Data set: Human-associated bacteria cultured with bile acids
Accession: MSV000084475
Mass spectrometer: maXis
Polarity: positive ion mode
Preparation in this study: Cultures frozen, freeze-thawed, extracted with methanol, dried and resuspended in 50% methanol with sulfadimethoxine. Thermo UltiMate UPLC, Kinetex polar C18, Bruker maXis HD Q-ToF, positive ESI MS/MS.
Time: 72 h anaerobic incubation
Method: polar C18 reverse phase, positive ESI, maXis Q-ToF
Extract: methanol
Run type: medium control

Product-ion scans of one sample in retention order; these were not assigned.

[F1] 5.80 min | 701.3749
- top: 701.3696
- mid: 565.5483 372.1400 269.1171 504.2540 83.0587 384.1806 451.1027 567.1632 594.2316 360.3419 245.1316 301.2094 371.1735 158.9641 371.1323 117.0940 380.8470

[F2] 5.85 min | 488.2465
- top: 411.1967 429.2110
- high: 409.1728 412.1982 428.1983 447.2217 332.3000 405.1030 448.2248 335.1535 406.1588 355.0991
- mid: 449.2527 465.2451 95.0896 355.2668 391.1409 426.1783

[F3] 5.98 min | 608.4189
- top: 357.2782
- high: 358.2824 449.2574
- mid: 431.2476 467.2670 450.2601 412.2709 275.1988 359.2841 339.2674
- low: 403.2683 432.2536 394.2646

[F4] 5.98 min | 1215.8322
- top: 823.5399
- high: 824.5427 825.5482
- mid: 431.2566

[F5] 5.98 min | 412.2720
- top: 357.2777
- high: 358.2827
- mid: 395.2312 135.1166 163.1468 215.1778 175.1469 195.1426 275.2023 244.2155 95.0862 133.1019 167.1071 149.1305 339.2681 189.1703 247.1707 249.1851

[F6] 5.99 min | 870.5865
- top: 337.2733 478.2928
- high: 338.2771 460.2826 479.2971
- mid: 306.2798 417.2402 461.2867 216.0627 339.2827 263.2361
- low: 480.3011

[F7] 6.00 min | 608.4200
- top: 357.2795
- high: 358.2796 449.2568
- mid: 431.2466 467.2689 450.2599 359.2871 412.2727 403.2661 394.7606 339.2664 447.2412 247.1672
- low: 321.2605 243.2092 195.1339 468.2650 394.2652

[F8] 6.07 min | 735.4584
- top: 539.3146 104.1068 539.8198
- high: 542.3264 483.2546 509.7717 540.3173
- mid: 502.3273 105.1141 510.2826 541.3127 520.3457 337.2720 473.2051 339.1971 393.2902 340.1969 525.6934

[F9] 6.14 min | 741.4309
- top: 741.4297
- low: 738.5045 737.4963 669.3729 381.1492 651.3638 518.3218 104.1084 86.0952 483.2426 401.2891 652.3621 311.2254 626.3889 625.3708 383.2717 643.3743 426.9993

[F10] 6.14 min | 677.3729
- top: 677.3712
- mid: 104.1071 515.3192 184.0718 419.1100 348.1794 582.1041 594.3265 348.0565 574.1378
- low: 328.1034 258.9897 197.1521 409.0961 382.1551 290.9710 294.1909 378.2646

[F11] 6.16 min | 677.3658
- top: 184.0740 449.1453 281.8795 138.9091 253.2029 360.3347 518.3197 340.9422 99.9866 382.0072 477.9048 516.3115 670.3017 124.9979 170.0724 172.9096 519.0895 204.2196

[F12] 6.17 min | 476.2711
- top: 433.2339 313.2733
- high: 434.2329 195.0042
- mid: 415.2281 98.9869 176.9916 314.2806 120.9662 337.2877 433.3788 235.9896 82.9449 135.1171 416.2152 461.2586 80.9517 367.1852

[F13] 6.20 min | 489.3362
- top: 489.3388
- high: 184.0742 429.1913
- mid: 147.1306 93.0713 86.0951 130.0904 242.9292 487.3131 128.9568 378.2490 196.9212 445.7912 253.0936 167.1202 297.2929 448.2115 315.0633

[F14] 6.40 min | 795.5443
- top: 795.5453
- mid: 140.0676 184.0680 736.2009 223.0680 461.1176 792.5730 104.1082 150.9828 758.2521 344.0023 311.2940 500.2777 573.6956 730.5674 305.0660 300.9527 526.7085

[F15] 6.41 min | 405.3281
- top: 405.3225
- mid: 133.0619 197.1098 185.0846 307.0620 169.0983 185.0063 362.9388 150.0378 271.1671 273.8791 93.0711 195.0844 175.0814 310.0648 80.0512 182.0842 245.8079

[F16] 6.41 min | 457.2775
- top: 457.2766
- mid: 313.1630 415.2794 86.0985 340.1853 184.1656 259.1136 382.1360 395.3067 239.0906
- low: 231.9013 389.2323 180.9739 195.9945 383.0250 148.0206 351.0783 164.9243

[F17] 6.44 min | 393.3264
- top: 393.3261
- high: 122.0701
- mid: 152.9985 377.3569 300.8281 306.1088 146.0230 320.1035 177.1278 235.0604 332.1682 159.1162 170.0116 198.9926 246.0749 184.0517 225.0942 283.1449

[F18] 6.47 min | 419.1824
- top: 419.1842
- mid: 221.0568 285.1086 176.9981 416.3466 203.0440 297.8077 231.1733 158.0940 372.3390 107.0915 301.0741 184.0718 85.0642 231.9011 297.2138 255.2103 245.1535

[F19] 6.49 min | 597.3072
- top: 337.2750
- high: 155.0115 321.2361 338.2757 594.3318 261.0311 263.2341 177.1764 361.1300 343.2282
- mid: 465.2825 595.3640 221.1109 252.0924 337.1735 149.0594 163.1498 565.9957

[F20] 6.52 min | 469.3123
- top: 469.3138
- mid: 397.2583 368.3617
- low: 325.2016 354.3221 380.3243 172.0731 160.0737 173.0885 249.0097 181.1601 350.2740 428.1397 295.7434 189.0277 230.8723 397.2002 93.0696

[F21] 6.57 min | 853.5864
- top: 853.5876
- mid: 284.8131 470.2708 851.5706 493.8572 325.2057 473.2896 747.0026
- low: 251.1649 545.0054 417.2341 463.2633 182.9997 431.3360 244.9822 698.4946 752.1552 171.0758

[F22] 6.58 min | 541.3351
- top: 541.3396
- mid: 539.3036 401.3201 256.2742 217.1644 221.1051 260.0908 486.9806 110.0317 267.1934 81.0719 399.2676 412.9948 109.1005 130.0789 278.1115 341.2045 415.2817

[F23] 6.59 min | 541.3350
- top: 541.3345
- high: 146.9807 184.0768
- mid: 256.2612 273.7198 339.2895 483.2353 104.1059 539.3651 203.1024 243.0986 95.0808 175.0080 302.9610 393.2307 486.2593 158.9821 207.9979

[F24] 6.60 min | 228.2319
- top: 228.2339
- high: 102.0905 184.1093
- mid: 168.0900 88.0777 172.1630 112.0372 191.1777 186.1062 163.9405 100.9562 112.0977 86.0609 115.9623 116.1047 168.1389 95.0834 142.0420

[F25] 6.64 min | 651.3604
- top: 651.3660
- mid: 579.3038 184.0721 127.1112 648.5449 649.4317 507.2340 346.2666 321.2806 339.1833 193.0857
- low: 385.2831 435.1863 518.3311 609.2977 592.0863 608.3622 137.0111

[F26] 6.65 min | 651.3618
- top: 651.3613
- mid: 184.0692 184.8889 649.4574 325.2411 648.5391 649.3836 649.4164 178.0578 579.2999 262.9359 237.1097 348.9120 507.2502 154.9442 412.0366 86.0973 145.1021

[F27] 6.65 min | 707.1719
- top: 707.1738
- high: 135.0066
- mid: 184.0770 301.0545 392.3355 424.3660 303.0702 704.4543 223.0628 273.1868 283.1648 464.2167 222.1825 369.2819 671.9713 516.3313 123.0783 379.2762

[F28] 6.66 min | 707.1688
- top: 707.1655
- mid: 184.0725 424.3751 356.0676 705.4390 299.2661 371.1041 299.0578 265.9165 357.0799 300.0621 263.1265 469.1923 185.1220 169.0991 372.2911 381.3394 704.4897

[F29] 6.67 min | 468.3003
- top: 468.2972
- high: 230.0475 465.4232
- mid: 367.1982 465.3116 393.0584 363.1828 465.3652 135.1150 259.2066 353.1338 322.3156 184.8901 248.0021 95.0796 459.3823 466.2964 184.0356

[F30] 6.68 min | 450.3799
- top: 282.2795 145.1231
- high: 168.0787 249.1164 283.2825 338.1293 83.0588 143.0014 374.8918 315.1861 277.9113 159.1189 164.0152 349.2637 363.8368 294.3153 311.1959 438.3335

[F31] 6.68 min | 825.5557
- top: 825.5578
- mid: 669.1041 80.9462 234.0908 322.2552
- low: 664.9871 782.9954 419.1292 769.1274 397.1324 552.1769 356.2624 428.7412 417.2848 629.3649 434.8100 115.0758 236.9212

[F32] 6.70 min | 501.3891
- top: 498.4109
- high: 499.4098 105.0692
- mid: 269.0860 274.1192 186.0749 292.0013 417.2250 223.0682 239.0334 189.0496 284.7859 285.2476 157.0980 158.9684 437.3599 383.3458 184.0733

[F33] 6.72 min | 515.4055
- top: 83.0605
- high: 455.3353
- mid: 456.3347 512.4288 513.4175
- low: 84.0637

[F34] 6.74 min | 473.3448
- top: 473.3448
- mid: 195.0051 289.0861 135.0065 80.9482 397.3618 119.0208 470.3775 471.3903 471.3088 243.1779 457.6891 227.0718 169.0871 405.3886 365.2669 105.0685 204.9102

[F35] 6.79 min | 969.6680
- top: 969.6685
- mid: 226.9478 687.5803 637.7091 374.8805 517.3658 733.0277 579.1859 476.7762 594.5094 542.2749 115.9666 319.0340 967.6445 477.1670 561.0900 455.2877 711.1309

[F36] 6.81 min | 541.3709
- top: 541.3691
- high: 407.2389
- mid: 469.3108
- low: 408.2511 470.3057 397.2694 198.9689 383.2910 337.2790 200.9457 240.2366 256.2626 456.3571 491.2971 103.0212 114.0920 104.1059 177.0865

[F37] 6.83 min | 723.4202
- top: 723.4192
- mid: 651.3682
- low: 321.2555 525.3611 377.3124 652.3687 721.4973 526.3766 685.4387 721.3060 264.2608 437.1929 252.8797 659.4671 579.3120 608.1383 638.4879 328.1716

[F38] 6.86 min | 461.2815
- top: 461.2805 225.0419 299.0610
- high: 223.0638 207.0339 300.0605 281.0533 166.0868 371.1040 224.0563
- mid: 266.9910 439.8551 313.8104 91.0527 171.0325 265.0240 175.0856 107.0831

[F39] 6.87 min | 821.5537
- top: 821.5525
- low: 184.0744 431.2788 413.2683 133.1060 374.3025 611.7153 494.3879 536.6555 356.2633 355.2632 428.2594 639.5434 93.0647 520.5140 666.5233 689.8876 140.0439

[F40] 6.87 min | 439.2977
- top: 199.0537
- high: 421.3460 296.2408 342.1045 130.0683
- mid: 94.0796 394.3019 102.0085 272.0801 135.1180 213.1628 83.0569 246.0946 343.1214 424.2552 221.9714 235.1277 80.9500

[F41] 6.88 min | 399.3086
- top: 399.3086
- high: 298.2754
- low: 299.2788 252.2726 115.9653 176.9865 116.9741 315.8017 181.0432 235.0145 174.9954 141.0791 185.1269 253.2746 209.0780 97.1041 143.0834 142.0318

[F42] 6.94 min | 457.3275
- top: 455.3363 457.3306
- mid: 282.2757 184.8854 186.0143 133.1004 372.3699 171.0025
- low: 209.1782 119.9549 159.1127 314.1457 91.0533 136.0777 358.7380 90.9749 455.1985 116.0511

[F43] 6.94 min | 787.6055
- top: 457.3291
- high: 458.3341 353.2611
- mid: 475.3391 355.2834 458.2795 354.2748 355.1662 437.2675 290.9174 419.1455 201.0014 285.8172 394.2903 476.3576 381.9426 621.3406
- low: 433.2909

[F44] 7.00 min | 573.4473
- top: 145.1223 184.8927 346.7785 432.2698 197.0895 343.0911 437.2629 143.0069 165.1005 200.9488 284.2920 301.2142 404.3100 513.3754 434.1519 289.8396 235.0669 550.3721

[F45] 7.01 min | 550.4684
- top: 548.4011 437.2164 437.2564 547.4093 95.0844 412.3655 438.2137 507.3486 97.1017 213.0445 529.5334
- high: 313.9642 378.3058 534.5776 99.0788 178.0845 251.1267 206.8871

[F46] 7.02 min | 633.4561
- top: 633.4516
- mid: 264.2698 90.9758 184.8841 184.0704 603.3442 374.2996 524.2545 280.1672 523.2426 437.2607 455.0320 158.9634 123.0433 373.2822 453.2468
- low: 80.9491 418.1990
